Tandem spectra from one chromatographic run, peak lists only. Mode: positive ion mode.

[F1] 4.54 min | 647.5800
     peak_mz    Abundance
     57.0705            5
     89.0600          100
    133.0858           49
    177.1118           15
    195.1224            4
    239.1483           10
    283.1743           42

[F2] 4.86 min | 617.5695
     peak_mz    Abundance
     89.0601          100
    133.0858           53
    151.0962            6
    177.1120           10
    195.1227           10
    239.1483           75
    262.2520            7
    263.2555            6

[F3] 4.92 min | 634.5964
     peak_mz    Abundance
     57.0705            5
     89.0600           87
    133.0858           45
    151.0963            5
    177.1119            9
    195.1224            4
    239.1483          100

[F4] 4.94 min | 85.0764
     peak_mz    Abundance
     56.0501            2
     57.0454            1
     58.0658           17
     68.0500           17
     85.0764          100

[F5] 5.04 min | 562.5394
     peak_mz    Abundance
     57.0706            4
     89.0600           68
    107.0704            4
    133.0858           25
    151.0963            5
    177.1118            6
    195.1225          100

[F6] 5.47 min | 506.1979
     peak_mz    Abundance
    116.9718           37
    116.9845           23
    131.0000           31
    140.0002           11
    140.9845           10
    142.9999           13
    181.0149           11
    191.0365           14
    193.0153           11
    194.0235           22
    204.0454           12
    205.0519           15
    207.0312           10
    208.0390           11
    217.0540           10
    218.0596           23
    232.0753           18
    246.0913           15
    260.1065           18
    274.1219           11
    297.0082           13
    311.0236           12
    419.1393           17
    424.1431           26
    437.1496           31
    442.1546          100
    460.1653           59
    465.1705           77

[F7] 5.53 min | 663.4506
     peak_mz    Abundance
     57.0706           45
     91.0544            7
    147.1164            7
    184.0730            8
    233.0364            5
    251.0463           16
    327.0771          100
    383.1397           71
    439.2024           73
    495.2649           62
    551.3281           72
    607.3899           55
    663.4587           26

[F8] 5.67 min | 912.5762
     peak_mz    Abundance
     71.0735            6
     86.0968           36
    176.9612            5
    184.9661            4
    202.9768           63
    244.0395            8
    262.0499          100

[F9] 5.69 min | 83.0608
     peak_mz    Abundance
     55.0548           13
     56.0500           13
     69.9493           11
     69.9534            6
     83.0608          100

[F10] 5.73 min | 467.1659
     peak_mz    Abundance
     59.9308           12
    118.9675           52
    118.9801           30
    132.9955           40
    141.9959           14
    144.9953           14
    159.0110           12
    182.0029           14
    183.0108           14
    193.0318           13
    195.0110           14
    196.0189           25
    207.0471           14
    210.0341           12
    219.0484           13
    220.0549           26
    234.0708           19
    248.0859           15
    262.1016           13
    299.0038           18
    313.0190           16
    403.1237           14
    421.1349           34
    426.1391           26
    439.1453           57
    444.1513          100
    462.1612           55
    467.1674           52

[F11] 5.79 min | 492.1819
     peak_mz    Abundance
    116.9709           31
    116.9835           15
    131.0000           19
    139.9992            7
    180.0077            9
    181.0152           12
    191.0364           10
    193.0154           12
    194.0235           15
    203.0371            7
    204.0455            9
    205.0519           16
    207.0311            8
    208.0389            9
    217.0529            9
    218.0597           20
    219.0671            7
    232.0751           13
    246.0909           13
    260.1061            9
    297.0085            9
    311.0234            8
    405.1197           10
    410.1272           22
    423.1323           16
    428.1389          100
    446.1494           57
    451.1547           47

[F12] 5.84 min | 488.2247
     peak_mz    Abundance
     91.0545            8
    258.9940           18
    260.0019            6
    277.0045           30
    278.0123            8
    365.1424           13
    383.1548           20
    401.1660          100
    406.1722            7
    419.1765           85
    424.1837           25
    437.1872            8
    442.1924           23
    447.1984            4

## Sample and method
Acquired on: q-exactive plus
Run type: pooled QC
Data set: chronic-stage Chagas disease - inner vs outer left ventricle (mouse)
